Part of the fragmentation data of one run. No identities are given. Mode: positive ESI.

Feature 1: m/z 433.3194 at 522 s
m/z & Rel. Int. \\
81.0625 & 137 \\
83.0765 & 47 \\
84.0738 & 469 \\
85.0945 & 44 \\
86.0932 & 37 \\
95.0784 & 252 \\
97.0916 & 180 \\
98.1001 & 92 \\
109.0948 & 44 \\
111.1120 & 109 \\
123.1128 & 100 \\
129.0986 & 96 \\
137.1286 & 67 \\
186.1133 & 52 \\
195.1278 & 44 \\
203.1023 & 39 \\
204.1236 & 40 \\
261.1844 & 40 \\
266.0786 & 103 \\
267.1083 & 57 \\
284.0918 & 79 \\
284.1200 & 49 \\
299.2578 & 457 \\
301.1179 & 999 \\
302.1217 & 83 \\
341.3126 & 91 \\
342.3076 & 57 \\
369.3330 & 61 \\

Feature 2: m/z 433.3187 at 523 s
m/z & Rel. Int. \\
81.0641 & 226 \\
83.0800 & 261 \\
84.0735 & 616 \\
85.0773 & 159 \\
85.0933 & 114 \\
95.0800 & 434 \\
97.0962 & 79 \\
101.1015 & 97 \\
109.0955 & 238 \\
111.0871 & 66 \\
111.1097 & 85 \\
123.1137 & 221 \\
125.1282 & 130 \\
129.0968 & 147 \\
130.0803 & 97 \\
137.1264 & 112 \\
207.2064 & 81 \\
226.9505 & 81 \\
267.1531 & 74 \\
267.2668 & 89 \\
271.2218 & 112 \\
283.1023 & 87 \\
284.8052 & 74 \\
299.2594 & 649 \\
301.1165 & 999 \\
341.3077 & 110 \\
355.1439 & 72 \\
357.1497 & 81 \\

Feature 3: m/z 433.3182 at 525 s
m/z & Rel. Int. \\
81.0627 & 101 \\
83.0769 & 91 \\
84.0733 & 999 \\
85.0950 & 124 \\
95.0792 & 285 \\
97.0951 & 87 \\
98.9791 & 85 \\
101.1013 & 86 \\
102.1041 & 70 \\
109.0930 & 132 \\
112.0866 & 59 \\
123.1125 & 106 \\
129.0976 & 189 \\
130.0864 & 59 \\
186.1089 & 64 \\
203.1000 & 192 \\
203.1372 & 47 \\
207.1143 & 60 \\
221.2165 & 47 \\
267.0693 & 47 \\
271.2230 & 102 \\
283.1082 & 51 \\
284.1067 & 51 \\
299.2592 & 188 \\
300.2633 & 62 \\
301.1168 & 423 \\
341.3042 & 97 \\
357.1368 & 62 \\

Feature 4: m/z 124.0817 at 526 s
m/z & Rel. Int. \\
93.9508 & 21 \\
106.0659 & 90 \\
107.0524 & 20 \\
107.0716 & 30 \\
124.0826 & 999 \\

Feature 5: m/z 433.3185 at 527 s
m/z & Rel. Int. \\
79.0463 & 88 \\
81.0649 & 232 \\
83.0785 & 132 \\
84.0752 & 459 \\
85.0935 & 283 \\
86.0912 & 91 \\
95.0802 & 261 \\
96.0845 & 154 \\
97.0982 & 157 \\
98.0483 & 97 \\
99.1108 & 101 \\
109.0938 & 418 \\
129.0995 & 157 \\
130.0989 & 91 \\
162.9031 & 119 \\
173.0500 & 122 \\
203.1026 & 534 \\
205.0837 & 94 \\
207.1065 & 119 \\
283.1140 & 254 \\
284.0836 & 198 \\
299.2580 & 575 \\
300.2623 & 176 \\
301.1151 & 999 \\
341.2712 & 122 \\
341.3020 & 258 \\
357.1409 & 239 \\
431.1820 & 170 \\

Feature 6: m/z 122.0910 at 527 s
m/z & Rel. Int. \\
97.0228 & 34 \\
105.0633 & 999 \\
106.0673 & 61 \\
106.9448 & 22 \\
122.0923 & 143 \\

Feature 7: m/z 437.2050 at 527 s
m/z & Rel. Int. \\
83.0770 & 115 \\
84.0663 & 75 \\
87.0919 & 90 \\
95.0729 & 79 \\
110.0648 & 97 \\
136.0723 & 349 \\
137.0795 & 93 \\
144.0361 & 83 \\
170.0401 & 83 \\
185.9791 & 72 \\
203.0591 & 97 \\
203.1009 & 999 \\
204.1086 & 194 \\
207.1098 & 230 \\
211.1082 & 140 \\
219.1715 & 83 \\
235.1071 & 79 \\
246.0885 & 86 \\
267.1117 & 72 \\
269.1083 & 140 \\
271.1826 & 79 \\
275.1389 & 72 \\
283.2248 & 68 \\
299.2438 & 86 \\
300.2673 & 72 \\
303.1210 & 75 \\
365.1637 & 108 \\
376.0573 & 97 \\

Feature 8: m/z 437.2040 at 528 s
m/z & Rel. Int. \\
84.0738 & 110 \\
85.0764 & 31 \\
86.0843 & 33 \\
91.0477 & 76 \\
96.0827 & 35 \\
99.1073 & 28 \\
110.1044 & 30 \\
116.0288 & 40 \\
133.9292 & 40 \\
136.0717 & 127 \\
137.0761 & 65 \\
148.0568 & 30 \\
182.0965 & 29 \\
203.1015 & 999 \\
204.1059 & 55 \\
207.1120 & 215 \\
215.0975 & 29 \\
226.1350 & 28 \\
262.9909 & 44 \\
267.0786 & 88 \\
296.2456 & 55 \\
302.1182 & 40 \\
321.1424 & 29 \\
347.1140 & 34 \\
351.1921 & 33 \\
366.1849 & 30 \\
425.7168 & 38 \\
435.1632 & 48 \\

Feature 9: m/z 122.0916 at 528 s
m/z & Rel. Int. \\
91.0449 & 34 \\
93.0561 & 23 \\
103.0488 & 37 \\
105.0638 & 999 \\
106.0679 & 42 \\
122.0913 & 344 \\

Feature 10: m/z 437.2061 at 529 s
m/z & Rel. Int. \\
84.0722 & 255 \\
85.0760 & 61 \\
85.0921 & 200 \\
95.0795 & 71 \\
97.0943 & 65 \\
109.0972 & 58 \\
122.0910 & 200 \\
132.9765 & 78 \\
136.0644 & 119 \\
136.0804 & 156 \\
161.0578 & 68 \\
183.1408 & 61 \\
203.1006 & 999 \\
229.1122 & 61 \\
253.1372 & 116 \\
269.1280 & 68 \\
283.1119 & 68 \\
300.2681 & 85 \\
301.1076 & 75 \\
301.2639 & 61 \\
303.1190 & 112 \\
322.1902 & 65 \\
338.1867 & 129 \\
341.3094 & 82 \\
343.3190 & 71 \\
369.2955 & 129 \\
370.3437 & 122 \\
435.1807 & 92 \\

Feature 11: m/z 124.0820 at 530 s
m/z & Rel. Int. \\
84.0566 & 35 \\
106.0663 & 89 \\
107.0648 & 41 \\
124.0824 & 999 \\

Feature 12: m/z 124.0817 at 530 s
m/z & Rel. Int. \\
83.0582 & 36 \\
106.0672 & 107 \\
124.0816 & 999 \\

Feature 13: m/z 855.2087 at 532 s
m/z & Rel. Int. \\
149.0401 & 50 \\
207.0284 & 62 \\
223.0628 & 80 \\
225.0431 & 102 \\
239.0941 & 60 \\
268.9769 & 42 \\
281.0565 & 43 \\
285.0139 & 102 \\
297.0827 & 47 \\
299.0645 & 92 \\
300.0612 & 66 \\
301.0591 & 69 \\
355.0719 & 156 \\
356.0728 & 123 \\
357.0663 & 93 \\
358.0668 & 47 \\
359.0279 & 81 \\
360.0318 & 63 \\
371.1036 & 271 \\
372.1038 & 107 \\
373.0988 & 152 \\
374.1021 & 67 \\
430.0875 & 81 \\
445.1220 & 78 \\
446.1255 & 79 \\
447.1183 & 57 \\
505.0990 & 43 \\
855.2092 & 999 \\

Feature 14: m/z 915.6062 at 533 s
m/z & Rel. Int. \\
85.0955 & 18 \\
115.0288 & 20 \\
127.0323 & 32 \\
145.0449 & 21 \\
206.8774 & 20 \\
227.9547 & 18 \\
229.8725 & 19 \\
242.9743 & 22 \\
254.9977 & 25 \\
258.9864 & 19 \\
264.8123 & 17 \\
299.2588 & 20 \\
365.0947 & 22 \\
370.9418 & 17 \\
405.1635 & 21 \\
511.3302 & 17 \\
551.5071 & 20 \\
552.5219 & 35 \\
645.3506 & 109 \\
646.3495 & 35 \\
647.3579 & 47 \\
673.3796 & 108 \\
674.3762 & 22 \\
677.9578 & 22 \\
754.2021 & 26 \\
789.9911 & 26 \\
913.5858 & 32 \\
915.6050 & 999 \\

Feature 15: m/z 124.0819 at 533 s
m/z & Rel. Int. \\
82.9372 & 45 \\
83.0538 & 90 \\
106.0675 & 103 \\
107.0381 & 24 \\
124.0819 & 999 \\

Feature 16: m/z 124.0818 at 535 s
m/z & Rel. Int. \\
83.0524 & 32 \\
105.0619 & 29 \\
106.0699 & 106 \\
107.0641 & 43 \\
124.0814 & 999 \\

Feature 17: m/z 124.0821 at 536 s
m/z & Rel. Int. \\
83.0505 & 154 \\
106.0692 & 110 \\
107.0529 & 43 \\
124.0822 & 999 \\

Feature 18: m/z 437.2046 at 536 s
m/z & Rel. Int. \\
99.0707 & 67 \\
119.0429 & 53 \\
136.0173 & 41 \\
136.0467 & 41 \\
136.0723 & 237 \\
137.0706 & 33 \\
156.0713 & 41 \\
183.1403 & 43 \\
195.1284 & 59 \\
203.1000 & 999 \\
204.1056 & 159 \\
207.0591 & 35 \\
207.1051 & 215 \\
211.0950 & 37 \\
228.0442 & 51 \\
235.1095 & 43 \\
236.1120 & 47 \\
238.0512 & 43 \\
244.1066 & 35 \\
267.0759 & 80 \\
267.1122 & 57 \\
267.2686 & 35 \\
296.2578 & 43 \\
341.3034 & 41 \\
370.1947 & 51 \\
374.1851 & 35 \\
417.2360 & 37 \\
435.2064 & 47 \\

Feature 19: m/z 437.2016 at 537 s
m/z & Rel. Int. \\
87.0926 & 68 \\
89.0537 & 49 \\
96.9155 & 53 \\
119.0421 & 59 \\
123.0360 & 55 \\
136.0705 & 193 \\
137.0711 & 53 \\
174.0140 & 44 \\
203.0998 & 999 \\
204.0104 & 68 \\
204.1041 & 104 \\
207.1071 & 144 \\
208.1149 & 36 \\
235.1037 & 42 \\
244.1302 & 36 \\
265.8500 & 38 \\
277.0984 & 38 \\
284.1053 & 38 \\
286.8393 & 51 \\
291.0447 & 42 \\
301.1186 & 89 \\
309.1281 & 44 \\
315.9799 & 51 \\
322.9329 & 47 \\
338.1305 & 40 \\
358.3210 & 63 \\
434.3733 & 38 \\
437.2061 & 74 \\

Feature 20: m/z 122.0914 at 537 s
m/z & Rel. Int. \\
79.0450 & 105 \\
103.0478 & 84 \\
105.0217 & 22 \\
105.0640 & 999 \\
106.0660 & 27 \\
122.0923 & 241 \\

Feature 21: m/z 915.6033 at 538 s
m/z & Rel. Int. \\
109.0187 & 23 \\
127.0343 & 19 \\
221.1203 & 19 \\
225.9280 & 15 \\
247.9324 & 20 \\
267.0834 & 16 \\
285.2391 & 17 \\
341.3065 & 17 \\
342.3025 & 26 \\
347.0998 & 13 \\
348.0984 & 13 \\
355.3343 & 19 \\
365.0988 & 19 \\
403.1324 & 13 \\
405.1425 & 39 \\
552.5079 & 17 \\
617.3055 & 23 \\
618.3127 & 14 \\
621.1433 & 13 \\
631.3308 & 162 \\
632.3348 & 63 \\
633.3413 & 29 \\
636.3512 & 15 \\
645.3478 & 26 \\
687.3844 & 93 \\
688.3859 & 28 \\
701.3966 & 16 \\
915.6012 & 999 \\

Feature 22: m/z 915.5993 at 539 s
m/z & Rel. Int. \\
95.0799 & 21 \\
109.0256 & 17 \\
123.1058 & 17 \\
127.0380 & 23 \\
245.9401 & 20 \\
259.0827 & 27 \\
285.2435 & 29 \\
286.2490 & 25 \\
342.3036 & 16 \\
347.0855 & 28 \\
348.1019 & 16 \\
360.9323 & 24 \\
369.3134 & 15 \\
371.9563 & 15 \\
401.6853 & 18 \\
405.1422 & 29 \\
433.9918 & 15 \\
514.0104 & 15 \\
552.5064 & 21 \\
617.3225 & 46 \\
631.3368 & 122 \\
632.3347 & 60 \\
645.3578 & 37 \\
674.3904 & 22 \\
687.3991 & 93 \\
789.9814 & 14 \\
913.6563 & 26 \\
915.6035 & 999 \\

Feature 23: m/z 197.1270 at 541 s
m/z & Rel. Int. \\
120.0717 & 84 \\
122.0959 & 106 \\
125.0650 & 106 \\
138.0728 & 51 \\
148.1131 & 99 \\
153.0593 & 51 \\
154.1201 & 80 \\
169.1354 & 55 \\
197.1248 & 999 \\

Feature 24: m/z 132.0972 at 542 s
m/z & Rel. Int. \\
86.0891 & 999 \\
87.0925 & 72 \\
87.9946 & 60 \\
96.9997 & 54 \\
106.0608 & 35 \\
121.9609 & 80 \\
132.0984 & 300 \\

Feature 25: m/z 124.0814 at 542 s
m/z & Rel. Int. \\
82.9390 & 24 \\
83.0535 & 57 \\
106.0205 & 36 \\
106.0676 & 201 \\
124.0808 & 999 \\

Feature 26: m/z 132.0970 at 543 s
m/z & Rel. Int. \\
86.0885 & 999 \\
97.0032 & 76 \\
103.0477 & 32 \\
110.0095 & 60 \\
111.0142 & 82 \\
132.0983 & 499 \\

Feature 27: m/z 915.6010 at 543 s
m/z & Rel. Int. \\
91.0292 & 40 \\
162.9096 & 42 \\
166.9561 & 42 \\
189.9307 & 37 \\
190.8968 & 74 \\
212.9221 & 51 \\
230.0378 & 36 \\
240.9719 & 45 \\
240.9951 & 50 \\
242.9996 & 46 \\
243.9381 & 36 \\
246.9142 & 43 \\
247.9401 & 45 \\
258.0086 & 40 \\
259.0798 & 48 \\
285.2417 & 93 \\
365.8757 & 40 \\
381.1801 & 45 \\
515.2601 & 39 \\
581.0837 & 37 \\
603.3040 & 65 \\
631.3231 & 246 \\
632.3332 & 94 \\
659.3491 & 110 \\
660.3694 & 90 \\
687.3771 & 77 \\
688.3958 & 62 \\
915.6022 & 999 \\

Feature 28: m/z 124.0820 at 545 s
m/z & Rel. Int. \\
83.0523 & 44 \\
97.0652 & 53 \\
106.0666 & 179 \\
124.0821 & 999 \\

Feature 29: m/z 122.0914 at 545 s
m/z & Rel. Int. \\
79.0461 & 98 \\
104.0529 & 45 \\
105.0646 & 999 \\
106.0676 & 84 \\
122.0915 & 428 \\

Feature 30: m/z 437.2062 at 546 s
m/z & Rel. Int. \\
80.9349 & 50 \\
86.0532 & 57 \\
98.0960 & 53 \\
107.0830 & 69 \\
120.0743 & 37 \\
135.0611 & 37 \\
136.0720 & 290 \\
136.1043 & 64 \\
157.1400 & 46 \\
185.0965 & 117 \\
199.0087 & 55 \\
203.1001 & 999 \\
204.0859 & 66 \\
204.1097 & 64 \\
207.1119 & 123 \\
209.1204 & 62 \\
235.1033 & 155 \\
267.1109 & 39 \\
285.1110 & 57 \\
299.2527 & 41 \\
302.1154 & 39 \\
344.1795 & 53 \\
352.9800 & 53 \\
366.1843 & 69 \\
369.2169 & 64 \\
379.2296 & 43 \\
404.0551 & 41 \\
434.2567 & 66 \\

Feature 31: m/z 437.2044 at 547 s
m/z & Rel. Int. \\
82.9391 & 94 \\
86.0893 & 52 \\
95.0791 & 55 \\
118.0633 & 52 \\
119.0432 & 76 \\
136.0734 & 115 \\
160.9147 & 78 \\
162.9916 & 60 \\
176.0522 & 63 \\
202.1590 & 29 \\
203.0990 & 999 \\
203.2081 & 29 \\
204.1033 & 50 \\
206.8813 & 63 \\
207.1081 & 110 \\
235.1018 & 55 \\
249.0905 & 47 \\
264.9561 & 47 \\
267.0823 & 57 \\
267.1159 & 63 \\
332.1526 & 73 \\
342.7721 & 42 \\
362.1049 & 34 \\
401.1663 & 52 \\
401.2381 & 50 \\

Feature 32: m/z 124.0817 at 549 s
m/z & Rel. Int. \\
106.0685 & 124 \\
107.0719 & 18 \\
113.9978 & 13 \\
124.0816 & 999 \\

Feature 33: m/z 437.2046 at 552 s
m/z & Rel. Int. \\
87.0466 & 61 \\
98.9122 & 64 \\
110.0553 & 36 \\
136.0696 & 260 \\
137.0538 & 53 \\
137.0757 & 127 \\
158.0617 & 61 \\
184.8878 & 141 \\
193.0064 & 75 \\
203.1005 & 999 \\
204.1024 & 130 \\
207.1101 & 77 \\
235.1039 & 72 \\
235.1266 & 80 \\
267.1096 & 102 \\
268.0815 & 39 \\
269.0639 & 55 \\
281.1140 & 61 \\
330.9608 & 55 \\
403.3575 & 64 \\

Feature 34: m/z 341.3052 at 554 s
m/z & Rel. Int. \\
89.0525 & 103 \\
90.9670 & 89 \\
119.0881 & 131 \\
137.0469 & 71 \\
197.0950 & 67 \\
209.0933 & 120 \\
211.0733 & 92 \\
228.1307 & 103 \\
247.1225 & 67 \\
271.1096 & 71 \\
286.2756 & 81 \\
339.0846 & 120 \\
339.1562 & 64 \\
339.2480 & 60 \\
339.3531 & 74 \\
341.3078 & 999 \\

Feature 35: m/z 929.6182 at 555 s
m/z & Rel. Int. \\
85.0208 & 9 \\
127.0354 & 10 \\
145.0447 & 21 \\
225.0473 & 10 \\
268.9808 & 10 \\
299.2558 & 21 \\
300.2580 & 11 \\
347.0916 & 13 \\
348.1002 & 9 \\
365.1063 & 24 \\
371.1060 & 17 \\
372.1026 & 11 \\
373.0990 & 10 \\
405.1420 & 23 \\
431.0923 & 9 \\
446.1151 & 9 \\
565.5164 & 15 \\
566.5234 & 21 \\
567.5391 & 11 \\
617.3160 & 19 \\
618.3225 & 24 \\
645.3477 & 103 \\
646.3495 & 39 \\
647.3644 & 9 \\
687.3995 & 78 \\
688.3932 & 19 \\
715.4261 & 36 \\
929.6196 & 999 \\

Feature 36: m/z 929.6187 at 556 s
m/z & Rel. Int. \\
223.0647 & 27 \\
225.0421 & 100 \\
227.0400 & 53 \\
281.0553 & 25 \\
282.0489 & 23 \\
285.0029 & 49 \\
286.0117 & 25 \\
287.0085 & 24 \\
299.0641 & 104 \\
300.0658 & 41 \\
301.0607 & 55 \\
355.0715 & 30 \\
356.0749 & 57 \\
357.0677 & 23 \\
359.0241 & 31 \\
361.0326 & 33 \\
371.1012 & 83 \\
372.1044 & 56 \\
373.1032 & 68 \\
445.1238 & 24 \\
446.1197 & 74 \\
617.3105 & 124 \\
618.3224 & 36 \\
645.3542 & 143 \\
687.3934 & 78 \\
689.4035 & 29 \\
715.4137 & 42 \\
929.6163 & 999 \\

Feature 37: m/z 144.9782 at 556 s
m/z & Rel. Int. \\
121.9611 & 999 \\
122.9623 & 45 \\
123.9599 & 109 \\
131.9592 & 41 \\
133.9494 & 23 \\
144.9774 & 152 \\

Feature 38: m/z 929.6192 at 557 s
m/z & Rel. Int. \\
225.0404 & 40 \\
266.9979 & 28 \\
268.9789 & 27 \\
287.0059 & 29 \\
297.0894 & 30 \\
299.0622 & 92 \\
300.0612 & 31 \\
301.0616 & 31 \\
347.0944 & 27 \\
355.0698 & 62 \\
356.0712 & 57 \\
357.0682 & 27 \\
359.0308 & 37 \\
371.1041 & 133 \\
372.1039 & 94 \\
373.1005 & 82 \\
374.0932 & 27 \\
405.1299 & 25 \\
429.0889 & 26 \\
431.0930 & 35 \\
445.1181 & 54 \\
446.1311 & 34 \\
447.1177 & 72 \\
617.3170 & 43 \\
645.3494 & 43 \\
687.4122 & 27 \\
715.4214 & 36 \\
929.6199 & 999 \\

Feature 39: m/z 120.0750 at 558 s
m/z & Rel. Int. \\
103.0489 & 77 \\
104.9423 & 47 \\
105.0631 & 999 \\
120.0770 & 374 \\

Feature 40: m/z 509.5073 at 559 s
m/z & Rel. Int. \\
124.1076 & 43 \\
182.1799 & 49 \\
196.0734 & 52 \\
221.1348 & 48 \\
253.2673 & 135 \\
254.1967 & 43 \\
254.2484 & 508 \\
255.2544 & 138 \\
256.2678 & 39 \\
271.2765 & 660 \\
272.2762 & 174 \\
279.1257 & 37 \\
281.2991 & 379 \\
282.0613 & 45 \\
282.2794 & 999 \\
283.2803 & 177 \\
299.3055 & 507 \\
300.3087 & 181 \\
310.3119 & 71 \\
315.2050 & 43 \\
327.3365 & 54 \\
340.1390 & 56 \\
350.1720 & 40 \\
491.4907 & 39 \\
506.2402 & 40 \\
506.3313 & 49 \\
507.3337 & 79 \\
509.5087 & 743 \\

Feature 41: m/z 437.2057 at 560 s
m/z & Rel. Int. \\
89.0537 & 73 \\
119.9568 & 48 \\
132.0944 & 61 \\
136.0710 & 201 \\
138.0626 & 48 \\
170.0828 & 40 \\
197.1489 & 42 \\
203.1016 & 999 \\
205.1010 & 65 \\
207.1064 & 121 \\
208.1131 & 71 \\
211.1463 & 63 \\
215.1389 & 57 \\
229.1385 & 42 \\
235.1093 & 67 \\
239.1503 & 52 \\
240.1523 & 42 \\
267.1093 & 214 \\
299.9713 & 63 \\
314.1988 & 65 \\
332.2551 & 42 \\
366.1554 & 38 \\
373.1096 & 52 \\
377.1806 & 50 \\
389.2737 & 42 \\
393.1668 & 42 \\
432.3356 & 46 \\
434.2703 & 54 \\

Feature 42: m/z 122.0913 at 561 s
m/z & Rel. Int. \\
79.0452 & 33 \\
80.0503 & 27 \\
104.0531 & 29 \\
105.0636 & 999 \\
106.0447 & 27 \\
106.0671 & 50 \\
122.0924 & 215 \\

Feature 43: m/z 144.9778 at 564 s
m/z & Rel. Int. \\
121.9612 & 999 \\
122.9589 & 27 \\
123.9594 & 193 \\
124.0580 & 21 \\
131.9601 & 39 \\
133.9558 & 40 \\
144.9757 & 133 \\

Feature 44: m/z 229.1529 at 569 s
m/z & Rel. Int. \\
97.0916 & 59 \\
129.0985 & 65 \\
145.9523 & 72 \\
149.0769 & 83 \\
151.1348 & 90 \\
153.0435 & 55 \\
163.9629 & 76 \\
171.0943 & 69 \\
181.0971 & 59 \\
184.8817 & 48 \\
211.1273 & 158 \\
229.1536 & 999 \\

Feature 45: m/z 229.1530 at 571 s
m/z & Rel. Int. \\
111.0371 & 28 \\
148.0854 & 58 \\
158.0183 & 54 \\
163.9637 & 102 \\
183.1468 & 35 \\
184.8921 & 26 \\
210.1469 & 33 \\
229.1531 & 999 \\

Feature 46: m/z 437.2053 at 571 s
m/z & Rel. Int. \\
91.0456 & 85 \\
134.0416 & 79 \\
136.0741 & 167 \\
137.0736 & 63 \\
140.9639 & 113 \\
157.0943 & 66 \\
203.1030 & 999 \\
204.0793 & 69 \\
204.1037 & 69 \\
207.1137 & 356 \\
208.1118 & 72 \\
253.1025 & 57 \\
267.0675 & 63 \\
267.1145 & 88 \\
268.9807 & 60 \\
270.0716 & 110 \\
271.1033 & 54 \\
282.0013 & 82 \\
306.1406 & 72 \\
318.9724 & 50 \\
322.2046 & 95 \\
332.1562 & 50 \\
333.1523 & 72 \\
429.4128 & 35 \\

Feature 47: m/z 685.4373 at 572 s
m/z & Rel. Int. \\
122.0953 & 14 \\
229.1581 & 16 \\
230.1028 & 14 \\
276.9169 & 13 \\
282.2801 & 33 \\
308.9996 & 24 \\
309.3242 & 14 \\
328.0778 & 15 \\
329.0929 & 14 \\
356.3310 & 14 \\
376.3002 & 25 \\
400.3134 & 22 \\
440.2407 & 15 \\
455.0725 & 14 \\
470.2606 & 14 \\
496.2643 & 14 \\
499.2742 & 13 \\
510.1032 & 21 \\
523.3954 & 20 \\
526.8613 & 14 \\
549.4684 & 22 \\
565.5640 & 74 \\
565.6349 & 14 \\
637.5479 & 14 \\
674.8760 & 18 \\
680.1036 & 14 \\
682.9944 & 17 \\
685.4402 & 999 \\

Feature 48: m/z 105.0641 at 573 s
m/z & Rel. Int. \\
77.0325 & 103 \\
78.0399 & 40 \\
79.0450 & 207 \\
103.0487 & 61 \\
105.0643 & 999 \\

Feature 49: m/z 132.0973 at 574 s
m/z & Rel. Int. \\
86.0909 & 999 \\
87.0934 & 166 \\
88.9954 & 66 \\
92.9932 & 83 \\
97.0000 & 100 \\
110.0120 & 91 \\
111.0093 & 86 \\
116.9674 & 71 \\
121.9586 & 68 \\
132.0965 & 617 \\

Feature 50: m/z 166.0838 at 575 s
m/z & Rel. Int. \\
79.0385 & 26 \\
83.0765 & 45 \\
103.0473 & 102 \\
108.0807 & 36 \\
109.9060 & 28 \\
120.0752 & 999 \\
121.0762 & 34 \\
124.0821 & 229 \\
125.0608 & 31 \\
126.0789 & 33 \\
131.0457 & 76 \\
139.1138 & 37 \\
149.0173 & 51 \\
166.0839 & 183 \\

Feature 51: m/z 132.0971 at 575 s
m/z & Rel. Int. \\
74.9299 & 25 \\
86.0891 & 999 \\
87.9927 & 38 \\
88.9982 & 80 \\
97.0023 & 74 \\
97.0177 & 48 \\
107.0105 & 34 \\
109.0147 & 48 \\
116.0671 & 23 \\
120.0213 & 38 \\
121.9582 & 104 \\
124.0598 & 29 \\
132.0989 & 327 \\

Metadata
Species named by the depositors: Homo sapiens
Mass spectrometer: maXis
Study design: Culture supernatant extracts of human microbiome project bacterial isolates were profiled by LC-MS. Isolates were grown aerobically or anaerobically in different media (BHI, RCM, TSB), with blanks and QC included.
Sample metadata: extract: SPE, 100% methanol elution; strain: Staphylococcus epidermidis M23864:W2; setting: aerobic; material: culture supernatant; medium: tryptic soy broth; method: C18 reverse phase, positive ESI, maXis Impact HD
Dataset: HMP cultures full set
Repository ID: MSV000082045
